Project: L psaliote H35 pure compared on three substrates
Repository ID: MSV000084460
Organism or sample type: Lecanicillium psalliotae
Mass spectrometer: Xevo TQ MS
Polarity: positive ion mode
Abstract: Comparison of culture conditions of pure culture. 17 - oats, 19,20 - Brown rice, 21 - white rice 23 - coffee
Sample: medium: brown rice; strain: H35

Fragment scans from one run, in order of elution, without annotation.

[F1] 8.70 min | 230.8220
109.9481:67 141.9628:50 164.9814:40 165.9681:69 170.9159:53 187.0272:53 189.9323:49 190.0139:41 190.0246:39 191.9332:49 192.0153:41 193.0026:100 193.9328:79 201.0424:65

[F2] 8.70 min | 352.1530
113.9613:31 218.8660:36 242.8282:91 254.8717:100 255.8672:79 267.8686:49 270.0851:56 270.8187:58 271.0660:42 272.8764:32 274.0584:38 295.8353:39 310.1387:54 311.1277:74

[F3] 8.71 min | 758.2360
161.1550:9 221.0842:30 281.0498:100 282.0435:20 282.0613:13 283.0490:9 324.9837:9 326.9656:26 341.0143:46 342.0001:11 355.0685:30 407.1446:9 415.0424:34 429.0908:21

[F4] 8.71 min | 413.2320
149.0641:27 251.8942:28 272.8128:33 286.8378:28 289.7936:38 297.7791:27 308.8326:28 318.7944:52 330.7893:37 331.9525:40 334.8417:42 335.0048:27 335.1642:100 372.9740:43

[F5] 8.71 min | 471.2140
156.9895:56 203.0439:79 244.8622:46 246.8579:99 319.7905:51 336.8365:55 341.8358:47 360.8098:49 370.2804:55 371.2609:66 396.0197:100 430.0122:50 431.3539:52 463.3513:48

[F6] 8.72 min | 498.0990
315.7938:41 318.7976:43 344.3415:46 347.9529:43 375.7903:40 403.8740:64 414.0809:49 434.0711:59 434.0915:49 436.0892:100 452.0974:42 452.2064:40 453.1103:54 456.7650:46

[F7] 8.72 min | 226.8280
95.0019:11 97.9692:31 98.9645:19 99.9707:24 99.9839:20 100.9579:12 132.9759:33 143.9551:21 150.9834:17 167.0128:18 185.0164:39 188.0264:62 197.0311:12 201.0441:100

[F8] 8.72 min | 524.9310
179.9959:20 314.9201:24 318.7946:49 330.7770:19 335.1550:18 336.1754:58 337.1821:20 369.8063:25 443.0815:79 444.0817:35 466.2433:21 483.1135:100 484.1088:18 484.1370:23

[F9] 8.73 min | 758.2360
73.0478:12 207.0297:17 221.0818:37 246.8598:18 267.0013:18 281.0521:100 282.0501:41 283.0486:19 341.0145:46 341.0279:22 342.0120:12 355.0701:26 429.0850:17 503.1180:15

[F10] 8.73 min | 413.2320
109.0636:41 171.0141:54 246.8606:36 265.0143:39 281.8029:43 311.9748:35 316.7874:37 330.7947:42 331.0549:37 331.9619:38 332.9573:34 334.8361:60 335.1579:100 335.1830:44

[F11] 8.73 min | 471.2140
246.8603:100 273.2727:31 281.8550:83 313.2734:35 316.2369:33 316.7866:54 318.7855:43 318.8060:61 326.7952:49 334.2326:29 357.7497:45 376.7698:30 430.0586:38 431.1992:32

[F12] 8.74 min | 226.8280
97.9676:19 99.9681:25 132.9737:27 143.9588:40 162.9925:16 167.0076:18 173.9967:21 185.0211:16 188.0206:15 188.0316:29 197.0300:65 201.0442:100 206.0354:28 217.8584:14

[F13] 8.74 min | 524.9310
274.8062:31 289.7924:22 290.7997:29 318.7893:44 320.7991:20 337.1851:75 341.9402:23 382.4550:35 427.2372:20 439.7226:25 442.7437:27 443.0887:43 483.1164:100 484.1177:38

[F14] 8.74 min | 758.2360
221.0829:15 281.0505:100 282.0481:9 283.0524:8 341.0194:52 355.0692:13 356.0726:11 400.9909:10 415.0357:24 429.0729:9 429.0932:8 503.0944:20 503.1182:10 539.8609:7

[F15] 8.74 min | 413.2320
172.8670:28 176.9601:57 183.9398:28 254.8182:30 301.1435:58 307.8609:45 314.8173:33 330.7964:30 332.7527:33 333.1465:40 334.8416:38 335.1695:100 370.8645:29 372.9657:47

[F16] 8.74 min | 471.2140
194.9253:30 227.0675:44 246.8551:34 246.8684:53 255.1083:27 287.9306:39 314.7593:35 318.7990:100 365.0263:27 371.8005:32 372.7802:34 375.7655:35 431.3074:30 459.1881:33

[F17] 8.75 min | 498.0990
230.8821:49 318.7744:71 318.7983:85 326.7988:66 334.1674:60 357.2384:57 375.7955:52 395.2670:48 399.1236:43 400.7887:61 401.8012:39 434.0883:100 435.0847:52 452.0913:48

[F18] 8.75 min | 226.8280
99.9673:100 101.9648:44 113.9646:27 132.9743:32 143.9618:54 145.9277:36 150.9836:38 167.0118:87 183.0431:36 185.0215:59 188.0269:100 197.0282:27 201.0442:92 217.8589:33

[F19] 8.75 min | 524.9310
272.8048:23 318.7856:26 336.1621:28 337.1827:31 340.8801:18 404.7445:15 424.7810:18 443.0667:14 443.0833:55 444.0907:17 483.1182:100 483.3451:19 484.1095:18 485.1113:24

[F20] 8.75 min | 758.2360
221.0819:37 266.9911:14 281.0406:52 281.0518:100 282.0527:25 282.0717:15 283.0565:13 326.9717:16 341.0040:13 341.0178:28 355.0685:30 356.0664:13 415.0290:22 429.0859:23

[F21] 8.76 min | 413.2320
198.8915:47 260.8767:66 273.8958:48 298.7944:59 298.9613:48 301.1393:100 314.7962:67 326.9644:47 330.1702:51 332.0099:69 333.1659:49 334.8382:50 335.1703:63 372.9614:75

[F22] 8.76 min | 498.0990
246.8553:51 289.9785:54 297.9588:73 334.7776:53 337.9817:66 369.7523:60 388.8496:59 400.7865:63 413.2185:68 415.0526:62 434.0854:87 436.0932:71 452.0905:100 452.1045:52

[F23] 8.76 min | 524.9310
211.0456:23 217.0316:20 274.8069:20 290.7935:32 318.7904:100 336.1674:23 337.1852:26 351.7365:20 360.7665:27 432.5250:30 443.0667:51 443.0918:43 483.1005:51 484.1155:34

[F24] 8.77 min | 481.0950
105.0969:25 196.0427:24 207.1666:31 246.8627:31 326.8036:62 333.8747:24 345.7252:34 368.4301:27 398.8627:41 400.1802:35 400.2039:71 402.2033:100 435.7245:44 441.3030:46

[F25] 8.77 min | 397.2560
192.8380:25 244.8171:34 246.8062:46 272.7809:64 272.8058:40 274.7873:33 274.8038:82 286.7946:35 300.7957:26 316.7976:55 316.8963:55 317.7832:28 318.7914:100 327.8039:24

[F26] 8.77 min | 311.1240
169.8750:30 186.8972:21 193.8638:11 209.8735:22 213.8642:100 227.0016:23 228.8727:12 229.8579:58 229.8883:13 230.8690:47 230.8913:18 238.0347:12 272.0792:10 272.2609:10

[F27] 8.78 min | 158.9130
76.9343:20 80.9603:37 97.9677:42 102.0897:42 104.0496:40 114.9667:19 115.9749:22 116.0636:100 121.9745:19 132.0919:65 133.1001:26 138.9884:65 139.9766:56 142.9139:46

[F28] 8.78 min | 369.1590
136.0635:13 172.8626:17 216.8684:12 218.8703:30 267.0020:46 268.8405:20 283.8613:12 310.9921:12 326.9648:41 327.9764:29 329.1170:12 329.1883:17 332.1501:15 355.0741:100

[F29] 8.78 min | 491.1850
109.0364:13 274.8031:33 289.1988:7 290.7869:8 318.7910:100 319.8025:7 320.7950:12 363.8016:8 364.8018:8 374.8186:9 408.7864:30 409.7872:10 410.7930:8 413.8049:7

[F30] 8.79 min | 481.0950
123.9931:47 301.2062:53 316.7973:61 318.7977:39 330.9987:51 345.7220:76 352.2346:40 359.8037:42 378.7839:69 394.0087:43 399.0363:76 401.0421:100 402.1931:39 402.2158:49

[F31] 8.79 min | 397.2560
153.0713:18 220.8612:35 272.7963:37 274.8022:100 275.0464:25 279.3396:24 281.2750:25 314.9138:22 316.8004:55 316.9002:46 317.1688:37 317.7787:39 318.7991:64 355.1267:20

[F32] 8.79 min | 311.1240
141.9573:11 156.8909:15 169.8727:12 200.8707:12 211.8706:17 213.8665:100 227.0032:12 229.8611:14 230.8667:28 230.8886:29 231.8745:11 242.8206:12 271.0728:16 272.9955:11

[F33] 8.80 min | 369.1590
119.0222:14 172.8626:21 218.8636:27 226.8689:15 242.8350:14 266.9984:46 270.8970:18 281.3363:17 288.8549:16 290.8903:25 326.9835:17 331.1433:16 331.1671:23 355.0690:100

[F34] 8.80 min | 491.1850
246.8098:15 274.8040:47 288.8019:8 318.7942:100 319.8013:17 320.7974:10 331.7780:10 344.0257:7 345.7184:8 362.2515:8 363.7267:9 363.7881:23 388.7343:12 408.7917:19

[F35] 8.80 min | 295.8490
129.8814:19 170.8659:36 171.8705:26 173.8695:91 173.9731:18 180.8698:27 213.8895:28 217.8587:100 226.8755:74 253.8350:19 255.0654:27 256.2641:33 258.8860:18 281.0481:23

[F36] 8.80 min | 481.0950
189.9354:35 246.8627:50 318.7901:59 324.8165:46 326.8045:91 345.7208:42 351.9233:49 380.7457:62 382.2413:35 400.1974:40 401.0300:100 402.0425:58 402.2133:89 421.2297:34

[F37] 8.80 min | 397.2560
207.0250:20 246.8100:31 257.8658:20 272.8055:22 274.8010:52 274.8206:29 289.7871:36 290.7943:24 296.7890:20 313.9378:27 316.7963:53 317.7852:31 318.7875:100 358.9478:24

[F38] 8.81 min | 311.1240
156.8898:31 184.8684:21 210.8748:19 213.8647:100 226.9934:18 228.8308:31 229.0995:16 229.8615:28 230.8685:26 230.8896:33 254.8869:33 270.0909:19 272.0049:16 297.8004:19

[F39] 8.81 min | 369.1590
218.8673:30 239.8633:14 239.9092:19 267.0031:46 272.0853:13 279.9158:13 289.8513:15 290.8936:19 326.9702:20 327.9656:26 328.1387:25 330.1514:14 331.1606:29 355.0680:100

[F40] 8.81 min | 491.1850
173.8654:8 246.8141:14 274.8025:52 318.7660:6 318.7957:100 319.7865:9 335.1616:8 363.7789:7 408.7864:20 409.7795:7 450.1898:8 452.3405:11 453.2486:6 479.1938:16

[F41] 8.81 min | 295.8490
129.8793:29 143.8578:15 170.8637:30 171.8714:40 173.8695:100 216.8665:17 216.8788:21 217.8610:75 226.8709:52 233.8725:15 235.8674:20 254.8769:15 256.2643:18 281.0465:29

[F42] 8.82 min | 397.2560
200.9840:33 207.9030:37 246.8165:34 271.7969:46 272.7880:33 273.7942:32 274.8047:100 296.8476:31 313.7901:33 314.9586:42 316.9053:30 318.7916:73 318.8062:43 390.8855:35

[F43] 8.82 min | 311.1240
115.9930:18 139.8629:17 141.9615:33 155.8594:17 169.8781:35 213.8640:100 228.8876:24 229.8634:46 230.8938:41 254.8779:17 269.0831:44 271.0751:19 271.1010:21 273.0014:21

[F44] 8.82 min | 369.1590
73.0496:12 173.8694:12 207.8939:13 216.8726:11 218.8714:19 259.8484:12 266.9962:39 318.7953:16 326.9686:23 327.2223:10 328.9091:12 331.1480:11 355.0699:100 356.0695:14

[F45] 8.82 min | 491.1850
274.8017:43 290.7982:11 318.7916:100 319.7974:21 320.7987:9 363.7746:9 363.7970:11 373.7674:10 377.7560:10 407.7312:11 408.7854:26 413.7940:16 422.9373:8 431.7337:10

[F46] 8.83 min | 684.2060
207.0327:20 221.0833:41 222.0872:10 266.9980:8 281.0519:23 341.0179:100 342.0176:29 343.0112:11 355.0695:56 356.0713:14 357.0761:13 429.0890:56 430.0939:27 431.0910:9

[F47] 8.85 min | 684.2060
207.0344:19 221.0842:40 281.0506:16 341.0179:100 342.0149:25 343.0143:8 343.0279:11 355.0680:47 356.0708:12 357.0690:9 400.9753:8 429.0916:45 430.0903:28 431.0857:16

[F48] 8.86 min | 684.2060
207.0345:13 221.0843:39 222.0815:10 266.9982:16 281.0486:20 341.0054:31 341.0199:100 342.0208:46 343.0188:30 355.0717:84 356.0751:27 429.0899:91 430.0852:36 431.0840:21

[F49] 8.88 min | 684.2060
207.0315:24 221.0855:33 266.9943:16 281.0515:22 341.0196:100 342.0171:34 343.0138:21 355.0710:55 356.0702:16 429.0885:65 430.0733:8 430.0972:31 431.0739:17 431.0965:10

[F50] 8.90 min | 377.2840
183.1169:3 251.1796:8 255.1023:4 265.2025:5 274.8043:8 297.1533:8 318.7949:14 333.1342:4 333.1539:15 334.1702:4 335.1654:100 336.1700:28 337.1811:41 338.1893:6

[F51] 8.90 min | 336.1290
212.8311:24 214.8245:38 215.8245:44 226.8766:23 251.0151:29 253.8533:62 255.0659:36 255.1041:21 255.8529:29 256.8536:64 257.8537:64 276.9645:45 294.9765:100 295.0085:34

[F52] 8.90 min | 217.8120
95.9699:21 121.0617:17 128.9508:20 136.9643:24 141.0110:60 142.9115:15 144.9769:17 156.0909:35 180.0066:16 183.9310:30 193.1159:16 201.0480:100 202.0491:66 203.0901:15

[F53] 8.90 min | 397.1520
218.8658:65 220.8601:54 227.7823:59 228.9790:52 259.9232:58 272.8806:52 285.1719:53 298.3323:49 314.1662:55 315.9132:62 318.7925:100 320.2877:60 357.1353:58 378.3226:69

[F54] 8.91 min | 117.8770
102.0126:100

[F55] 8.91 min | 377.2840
237.0540:3 250.1728:4 251.1795:6 252.8268:4 265.1985:5 274.8007:3 297.1492:5 318.7978:5 333.1544:17 334.1531:7 335.1671:100 336.1703:32 337.1779:27 338.1807:5

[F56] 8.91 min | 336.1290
149.0209:51 206.9442:49 212.8293:79 226.8728:63 251.0182:63 253.8568:86 254.8638:91 255.8452:59 256.8563:97 257.8529:63 257.8674:59 276.9657:100 277.9774:60 294.9755:52

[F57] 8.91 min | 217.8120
96.9614:17 111.9727:14 131.9762:19 134.9627:15 137.9874:16 140.9546:16 141.0127:84 152.9866:15 159.0241:34 159.1140:15 179.1193:18 180.9801:15 201.0475:100 202.0461:32

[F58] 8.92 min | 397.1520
129.8824:31 156.9937:50 172.8634:27 264.8096:46 287.7952:29 290.7978:27 303.9822:29 311.1668:31 313.9455:32 318.7895:64 341.0206:100 358.9504:47 363.7823:48 378.3309:32

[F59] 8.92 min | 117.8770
59.0765:72 77.0419:100

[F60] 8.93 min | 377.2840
217.8659:4 227.1699:4 237.0602:4 251.1821:8 252.1776:4 265.1990:7 318.7892:9 333.1494:20 334.1552:8 335.1665:100 336.1696:35 337.1703:12 337.1873:22 338.1770:10

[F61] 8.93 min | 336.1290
212.8300:33 214.8260:37 215.8240:29 226.8756:43 253.8552:44 254.8696:46 255.0643:36 255.0985:36 255.8492:35 256.8474:49 257.8561:61 276.9672:100 295.1364:31 297.1173:26

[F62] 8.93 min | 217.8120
95.9733:26 96.9622:30 110.9697:30 130.9702:27 133.9780:38 141.0098:100 147.1151:35 154.9958:36 159.0229:31 165.0446:24 179.1033:30 180.0023:22 201.0417:94 203.1261:26

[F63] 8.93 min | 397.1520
200.9877:51 218.8674:51 267.8822:47 288.2479:58 289.7911:90 289.8099:51 296.9539:43 303.9717:51 311.1349:56 315.0515:58 318.7885:100 356.1708:63 358.1565:54 358.1876:48

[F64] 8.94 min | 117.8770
58.0639:18 61.0116:100 92.0461:50

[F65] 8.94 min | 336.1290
95.0858:49 212.8185:44 215.8267:46 226.8744:56 236.9433:43 251.0233:68 253.8549:71 254.8734:49 255.1039:43 255.8482:52 256.8546:98 257.8525:100 276.9673:98 295.1342:51

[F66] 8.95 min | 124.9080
72.9384:100

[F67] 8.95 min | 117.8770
90.0316:66 91.0581:100 93.0347:34 115.0541:54

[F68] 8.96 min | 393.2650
251.1748:3 267.1697:4 268.1843:10 307.1414:3 309.1535:18 310.1464:4 311.1274:5 311.1662:100 312.1691:17 334.0255:5 335.1631:6 351.0288:4 353.1812:5 377.3229:6

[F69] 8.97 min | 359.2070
128.8793:24 218.8673:54 254.8644:25 254.8747:37 272.0122:27 273.9182:23 300.1591:33 316.8252:27 316.9077:29 319.1881:22 341.0172:100 342.0281:54 342.8559:26 343.0161:45

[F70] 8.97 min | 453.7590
191.1045:12 218.8610:12 309.2857:14 317.2093:10 325.1784:21 333.1630:12 335.1703:27 345.8040:12 350.9994:11 367.2637:10 370.2576:9 382.2633:9 413.2608:100 414.2738:12

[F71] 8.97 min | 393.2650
156.9912:4 239.0701:5 268.1795:12 307.1356:6 309.1481:26 310.1493:10 311.1660:100 312.1682:39 313.1644:7 335.1663:5 335.7499:4 351.1733:5 353.1768:8 377.3344:4

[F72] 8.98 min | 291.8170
129.8827:34 141.8690:30 169.8708:37 173.8710:51 180.8833:36 198.8777:32 213.8615:100 224.8795:57 226.8748:64 234.9153:29 249.0431:70 250.9998:40 251.0775:79 253.0902:37

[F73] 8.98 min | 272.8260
129.8801:29 131.9579:12 140.8692:10 171.8761:17 172.8610:38 173.8705:100 184.8628:29 188.9053:11 189.9427:44 217.8595:72 230.8636:12 233.9331:31 234.8594:19 258.8827:10

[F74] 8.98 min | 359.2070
201.8720:21 220.0101:18 232.1221:33 264.9626:20 273.8819:27 277.0243:21 281.0783:29 310.9918:18 321.1011:28 341.0181:100 342.0219:38 343.0204:36 344.0149:28 344.1716:18

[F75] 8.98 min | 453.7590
250.8217:15 265.9798:24 268.1343:18 309.2528:16 311.1578:17 324.8713:14 325.1772:14 326.1879:40 330.9774:16 335.1656:22 389.1850:19 413.2675:100 414.2628:20 415.1168:17

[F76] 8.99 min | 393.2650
268.1879:5 309.1443:8 310.1567:6 311.1284:5 311.1671:100 312.1700:20 313.1038:3 313.1761:5 348.1727:3 353.1760:5 377.3222:4

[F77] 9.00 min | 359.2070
162.9850:24 172.8550:45 201.0921:25 232.9158:26 245.2055:24 271.0447:23 273.9727:21 301.8731:24 321.0749:22 324.9824:29 341.0191:100 341.1141:21 342.0081:25 343.0208:43

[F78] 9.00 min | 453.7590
223.9173:16 281.8046:18 325.1872:16 327.8025:16 332.7838:16 335.1682:68 338.9242:18 340.2070:19 344.8340:22 347.9488:13 370.9954:33 413.2519:65 413.2693:100 414.1840:14
